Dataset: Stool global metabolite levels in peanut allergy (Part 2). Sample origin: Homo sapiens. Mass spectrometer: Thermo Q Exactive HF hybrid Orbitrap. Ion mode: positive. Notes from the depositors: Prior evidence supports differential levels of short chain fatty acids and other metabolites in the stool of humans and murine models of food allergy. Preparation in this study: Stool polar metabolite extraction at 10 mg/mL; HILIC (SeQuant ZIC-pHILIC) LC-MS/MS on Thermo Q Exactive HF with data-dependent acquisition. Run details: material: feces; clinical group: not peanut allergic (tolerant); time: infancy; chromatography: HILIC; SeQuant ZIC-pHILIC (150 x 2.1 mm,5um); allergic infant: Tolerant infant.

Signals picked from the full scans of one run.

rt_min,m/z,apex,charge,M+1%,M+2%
4.52,380.1337,1.4e5,-,-,-
4.52,186.1133,1.3e5,-,-,-
4.52,259.0493,1.2e5,-,-,-
4.52,168.0659,1.2e5,-,-,-
4.52,318.2039,8.8e4,-,-,-
4.52,174.0554,8.5e4,-,-,-
4.52,131.0545,8.2e4,-,-,-
4.52,183.1136,7.5e4,-,-,-
4.52,180.1595,7.5e4,-,-,-
4.54,101.0732,2.4e5,-,-,-
4.54,106.0328,1.2e5,-,-,-
4.54,214.0905,1.2e5,-,-,-
4.54,239.1383,9.0e4,-,-,-
4.54,237.1244,8.9e4,-,-,-
4.54,188.1388,8.1e4,-,-,-
4.54,144.0660,7.2e4,-,-,-
4.56,241.1174,3.7e5,1,11,-
4.56,213.0989,2.1e5,-,-,-
4.56,72.0452,1.8e5,-,-,-
4.56,172.1085,1.7e5,-,-,-
4.56,204.0695,1.6e5,-,-,-
4.56,224.0926,1.4e5,-,-,-
4.56,247.1095,1.1e5,-,-,-
4.56,316.0736,1.0e5,-,-,-
4.56,199.1084,7.4e4,-,-,-
4.56,220.1175,7.3e4,-,-,-
4.58,316.0766,9.4e4,-,-,-
4.58,173.0814,9.3e4,-,-,-
4.58,123.0555,7.1e4,-,-,-
4.60,100.0589,2.7e5,-,-,-
4.60,131.1183,6.4e4,-,-,-
4.60,153.0744,6.3e4,-,-,-
4.62,202.1446,6.9e4,-,-,-
4.64,194.0819,1.4e5,-,-,-
4.64,154.0697,1.3e5,-,-,-
4.64,130.0867,1.3e5,-,-,-
4.64,79.0219,1.2e5,-,-,-
4.64,168.0660,1.1e5,-,-,-
4.64,247.1123,9.8e4,-,-,-
4.64,620.2036,9.5e4,1,40,-
